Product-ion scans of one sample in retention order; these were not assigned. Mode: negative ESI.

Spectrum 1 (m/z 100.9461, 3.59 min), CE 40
100.9462;100, 73.0297;3, 57.0346;2

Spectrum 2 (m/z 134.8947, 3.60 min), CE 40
134.8946;100, 99.9258;5, 66.0097;2, 108.0316;2, 92.0255;2, 93.0205;1

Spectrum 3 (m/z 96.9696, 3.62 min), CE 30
78.9592;100, 96.9697;80

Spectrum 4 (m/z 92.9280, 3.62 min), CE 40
65.0146;100, 92.9279;93, 66.0098;59, 64.0069;8, 81.1069;6

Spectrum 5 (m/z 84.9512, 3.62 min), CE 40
84.9512;100, 57.9935;8, 55.0189;5

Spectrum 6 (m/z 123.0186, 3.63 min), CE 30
79.9574;100, 79.7931;20, 109.8247;20, 85.5266;19, 102.8704;16, 58.8155;16, 91.5472;13

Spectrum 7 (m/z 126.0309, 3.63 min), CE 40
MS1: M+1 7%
126.0311;100, 82.0301;19, 60.6470;17, 65.4732;16

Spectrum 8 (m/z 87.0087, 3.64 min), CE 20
87.0091;100, 70.7817;8

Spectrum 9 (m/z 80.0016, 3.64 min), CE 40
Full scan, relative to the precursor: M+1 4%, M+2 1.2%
80.0017;100, 78.1881;3, 67.9034;2

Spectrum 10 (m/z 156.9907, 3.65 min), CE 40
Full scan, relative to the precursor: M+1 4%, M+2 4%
59.0138;100

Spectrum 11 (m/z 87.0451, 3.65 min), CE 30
87.0453;100, 68.3380;84

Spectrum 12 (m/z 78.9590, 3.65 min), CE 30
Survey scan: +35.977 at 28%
78.9590;100, 50.7690;7

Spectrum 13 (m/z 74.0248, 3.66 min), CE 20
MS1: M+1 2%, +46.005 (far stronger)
74.0246;100, 52.4406;4

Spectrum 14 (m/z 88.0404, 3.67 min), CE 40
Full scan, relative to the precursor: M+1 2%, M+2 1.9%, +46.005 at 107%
88.0405;100

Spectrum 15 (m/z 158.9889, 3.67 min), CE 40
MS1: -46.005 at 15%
59.0139;100, 61.0181;5

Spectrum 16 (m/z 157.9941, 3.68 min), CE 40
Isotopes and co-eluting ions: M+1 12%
59.0139;100, 60.0172;91

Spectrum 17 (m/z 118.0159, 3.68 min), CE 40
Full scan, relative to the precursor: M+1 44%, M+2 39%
118.0158;100, 90.0098;35, 66.0098;7, 60.9629;3, 60.0322;3

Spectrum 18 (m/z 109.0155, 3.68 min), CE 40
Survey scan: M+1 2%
109.0156;100, 66.0101;9, 55.5759;6, 84.0561;5, 92.8459;5

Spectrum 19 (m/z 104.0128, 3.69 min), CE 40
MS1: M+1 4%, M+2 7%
104.0130;100, 60.0789;5, 91.8452;5, 59.0634;4

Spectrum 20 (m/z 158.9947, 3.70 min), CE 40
59.0139;100, 61.0181;6

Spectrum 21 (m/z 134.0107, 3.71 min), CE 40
134.0115;100, 107.0365;66, 66.0098;61, 107.0238;30, 92.0254;11

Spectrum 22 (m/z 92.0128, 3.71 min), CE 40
66.0100;100, 65.0147;81

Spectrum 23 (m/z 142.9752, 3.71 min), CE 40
59.0138;100, 128.0095;5, 97.0843;4

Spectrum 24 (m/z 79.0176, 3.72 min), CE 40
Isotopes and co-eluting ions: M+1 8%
78.9593;100

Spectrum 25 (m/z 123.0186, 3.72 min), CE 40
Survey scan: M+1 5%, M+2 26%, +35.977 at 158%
123.0187;100, 75.4122;16, 85.9232;14, 55.6934;14, 64.9063;14, 75.6482;13

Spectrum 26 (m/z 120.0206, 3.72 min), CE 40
93.0208;100, 66.0099;13

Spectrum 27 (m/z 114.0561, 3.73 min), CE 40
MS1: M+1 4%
114.0561;100, 56.9326;11, 55.0886;11

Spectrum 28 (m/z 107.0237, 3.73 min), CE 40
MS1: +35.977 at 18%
107.0240;100, 90.9946;27

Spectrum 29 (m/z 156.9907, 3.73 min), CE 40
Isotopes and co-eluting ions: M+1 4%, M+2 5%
59.0139;100

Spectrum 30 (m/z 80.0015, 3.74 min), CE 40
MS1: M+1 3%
80.0016;100, 72.5092;2

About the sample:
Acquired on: Thermo Orbitrap Exploris 120
Run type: pooled QC
Sample: chromatography: HILIC; Premier ZHILIC column (2.1 × 100 mm, 1.7 μm); material: Colon
Study: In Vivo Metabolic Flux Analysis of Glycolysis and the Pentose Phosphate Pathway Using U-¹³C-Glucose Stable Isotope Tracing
